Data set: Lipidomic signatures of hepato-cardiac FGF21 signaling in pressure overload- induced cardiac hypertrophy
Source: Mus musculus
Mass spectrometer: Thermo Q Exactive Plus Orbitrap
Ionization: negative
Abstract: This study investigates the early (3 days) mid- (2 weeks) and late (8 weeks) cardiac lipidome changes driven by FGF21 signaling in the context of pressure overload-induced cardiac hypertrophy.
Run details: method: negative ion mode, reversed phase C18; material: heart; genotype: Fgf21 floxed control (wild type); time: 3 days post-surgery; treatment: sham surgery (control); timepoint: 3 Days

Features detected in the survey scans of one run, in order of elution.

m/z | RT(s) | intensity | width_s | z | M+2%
230.9875 | 771 | 6.6e4 | 12 | - | -
914.6048 | 771 | 6.4e4 | 11 | 1 | -
217.8777 | 771 | 9.9e4 | 27 | - | -
653.5485 | 772 | 1.9e5 | 12 | 1 | -
277.8750 | 772 | 1.1e5 | 42 | - | -
197.8558 | 772 | 6.4e4 | 36 | - | -
202.8564 | 773 | 2.2e5 | 39 | - | -
456.8333 | 773 | 6.8e4 | 37 | - | -
227.9067 | 774 | 7.7e4 | 42 | - | -
274.9961 | 774 | 6.5e4 | 156 | - | -
222.8839 | 774 | 6.3e4 | 7 | - | -
805.6459 | 775 | 2.2e5 | 18 | - | -
262.9953 | 775 | 1.0e5 | 165 | - | -
385.0312 | 775 | 6.4e4 | 86 | - | -
266.9900 | 775 | 6.2e4 | 96 | - | -
244.8971 | 776 | 1.2e5 | 23 | - | -
399.0267 | 776 | 6.8e4 | 145 | - | -
340.9411 | 777 | 7.2e4 | 42 | - | -
190.8584 | 777 | 7.8e4 | 21 | - | -
200.1185 | 778 | 1.2e5 | 171 | - | -
161.9125 | 778 | 9.8e4 | 40 | - | -
245.0042 | 778 | 8.3e4 | 10 | - | -
243.9530 | 779 | 1.2e5 | 43 | - | -
806.6490 | 779 | 1.1e5 | 18 | - | -
714.5456 | 779 | 9.1e4 | 11 | 1 | -
347.0139 | 779 | 7.3e4 | 34 | - | -
305.0033 | 779 | 6.8e4 | 157 | - | -
377.0049 | 779 | 6.7e4 | 26 | - | -
893.4858 | 779 | 2.5e5 | 9 | 1 | -
892.4875 | 779 | 1.1e5 | 8 | - | -
812.5438 | 779 | 9.6e4 | 9 | 1 | -
295.0015 | 779 | 8.0e4 | 113 | - | -
844.4815 | 780 | 1.6e5 | 8 | 1 | -
230.9882 | 780 | 8.4e4 | 13 | - | -
782.5722 | 780 | 7.6e4 | 9 | - | -
812.5827 | 781 | 9.8e4 | 8 | - | -
499.0209 | 781 | 6.3e4 | 196 | - | -
245.0042 | 781 | 7.8e4 | 9 | - | -
698.5503 | 782 | 1.7e5 | 7 | 1 | -
212.9974 | 782 | 9.6e4 | 36 | - | -
236.9954 | 782 | 7.2e4 | 15 | - | -
856.6642 | 782 | 6.6e4 | 7 | - | -
884.6405 | 783 | 2.7e5 | 16 | 1 | -
760.5659 | 783 | 1.0e5 | 6 | - | -
156.8936 | 783 | 8.9e4 | 141 | - | -
890.6296 | 783 | 7.2e4 | 8 | - | -
513.0192 | 783 | 6.7e4 | 33 | - | -
473.2831 | 784 | 1.7e5 | 11 | - | -
1381.8586 | 784 | 1.5e5 | 4 | 1 | 43
250.9949 | 784 | 1.4e5 | 166 | - | -
775.5488 | 784 | 1.1e5 | 24 | - | -
601.0308 | 784 | 7.6e4 | 37 | - | -
279.0066 | 784 | 6.6e4 | 109 | - | -
727.5491 | 784 | 6.4e4 | 11 | - | -
679.0593 | 784 | 6.3e4 | 12 | - | -
218.9881 | 784 | 1.6e5 | 154 | - | -
337.0299 | 784 | 1.2e5 | 18 | - | -
804.5929 | 784 | 7.0e4 | 6 | - | -
195.0066 | 784 | 6.8e4 | 62 | - | -
657.0570 | 784 | 6.5e4 | 16 | - | -
647.0530 | 784 | 6.3e4 | 38 | - | -
1355.8430 | 785 | 1.7e5 | 3 | 1 | -
297.1629 | 785 | 7.5e4 | 25 | - | -
896.6403 | 785 | 7.3e4 | 8 | 1 | -
559.0217 | 785 | 6.9e4 | 87 | - | -
653.5485 | 786 | 2.4e5 | 4 | 1 | -
757.6141 | 786 | 1.7e5 | 7 | 1 | -
885.6334 | 786 | 1.3e5 | 5 | 1 | -
920.6408 | 786 | 1.3e5 | 7 | 1 | -
383.0155 | 786 | 1.3e5 | 55 | - | -
943.5010 | 786 | 1.1e5 | 4 | - | -
766.5404 | 786 | 1.0e5 | 20 | - | -
300.9920 | 786 | 9.4e4 | 100 | - | -
677.5460 | 786 | 9.1e4 | 7 | - | -
162.9976 | 786 | 8.9e4 | 168 | - | -
541.0311 | 786 | 7.2e4 | 80 | - | -
161.8929 | 786 | 6.7e4 | 74 | - | -
643.0411 | 786 | 6.6e4 | 29 | - | -
547.0583 | 786 | 6.5e4 | 46 | - | -
535.0222 | 786 | 6.4e4 | 142 | - | -
966.5755 | 787 | 2.7e5 | 7 | 1 | 26
688.5893 | 787 | 2.5e5 | 3 | 1 | -
757.6273 | 787 | 1.9e5 | 5 | - | -
834.6358 | 787 | 1.7e5 | 7 | 1 | -
626.5485 | 787 | 1.5e5 | 14 | - | -
842.5927 | 787 | 9.6e4 | 14 | 1 | -
609.0386 | 787 | 7.3e4 | 110 | - | -
256.9856 | 787 | 6.7e4 | 92 | - | -
623.0346 | 787 | 6.5e4 | 86 | - | -
857.6767 | 788 | 2.5e5 | 6 | 1 | -
807.6169 | 788 | 1.9e5 | 6 | 1 | 43
965.5760 | 788 | 1.7e5 | 7 | - | -
479.0339 | 788 | 8.5e4 | 89 | - | -
230.9877 | 788 | 8.3e4 | 7 | - | -
919.5015 | 788 | 7.2e4 | 12 | - | -
493.0498 | 788 | 6.8e4 | 42 | - | -
774.5455 | 788 | 1.9e5 | 27 | - | -
754.5769 | 788 | 1.6e5 | 6 | 1 | -
854.5926 | 788 | 9.5e4 | 23 | - | -
790.5406 | 789 | 2.7e5 | 28 | 1 | -
